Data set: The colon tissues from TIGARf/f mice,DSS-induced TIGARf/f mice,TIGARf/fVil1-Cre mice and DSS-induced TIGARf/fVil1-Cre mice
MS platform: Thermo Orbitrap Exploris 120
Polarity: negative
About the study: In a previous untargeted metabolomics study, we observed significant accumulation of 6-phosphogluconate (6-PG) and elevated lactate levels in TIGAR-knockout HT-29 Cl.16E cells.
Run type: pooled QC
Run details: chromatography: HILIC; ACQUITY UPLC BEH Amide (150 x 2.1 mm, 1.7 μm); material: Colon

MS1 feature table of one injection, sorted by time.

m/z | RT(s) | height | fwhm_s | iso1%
98.0248 | 171 | 1.5e5 | 12 | -
170.0459 | 171 | 3.7e5 | 3 | -
215.0142 | 171 | 1.6e5 | 17 | -
71.0138 | 172 | 1.1e6 | 3 | 4
119.9470 | 172 | 5.5e5 | 19 | -
409.2732 | 172 | 2.2e5 | 3 | 28
483.0912 | 172 | 2.0e5 | 4 | -
177.0405 | 172 | 4.3e5 | 20 | -
175.9525 | 173 | 1.9e5 | 17 | -
119.9470 | 173 | 6.4e5 | 5 | -
268.0979 | 173 | 1.7e5 | 7 | -
131.0350 | 174 | 6.6e5 | 17 | -
149.0456 | 174 | 3.9e5 | 18 | -
213.0172 | 174 | 4.4e5 | 17 | -
283.0285 | 174 | 2.4e5 | 64 | -
495.3380 | 175 | 3.1e5 | 10 | -
112.9993 | 175 | 5.6e5 | 3 | -
238.9688 | 175 | 2.6e5 | 67 | -
220.9958 | 175 | 4.2e5 | 75 | -
117.0192 | 175 | 2.3e5 | 15 | -
824.5803 | 175 | 1.8e5 | 4 | -
891.5957 | 176 | 1.6e5 | 4 | -
217.9605 | 177 | 1.1e6 | 107 | -
184.0102 | 177 | 6.3e5 | 95 | -
890.5906 | 177 | 3.6e5 | 3 | -
201.9067 | 177 | 2.8e5 | 43 | -
220.9205 | 177 | 2.7e5 | 43 | -
219.0074 | 177 | 2.4e5 | 72 | -
892.6055 | 177 | 2.0e5 | 4 | 47
219.9559 | 177 | 4.5e5 | 69 | -
218.9991 | 177 | 1.4e5 | 46 | -
473.2882 | 177 | 5.4e5 | 9 | 32
569.3332 | 177 | 2.9e5 | 5 | 46
888.5766 | 177 | 3.1e5 | 4 | 57
71.0139 | 178 | 8.5e5 | 6 | -
91.0553 | 178 | 4.8e5 | 15 | -
156.9909 | 178 | 2.2e5 | 58 | -
849.5746 | 178 | 1.7e5 | 4 | -
163.0401 | 178 | 4.1e5 | 13 | -
212.9274 | 178 | 2.2e5 | 35 | -
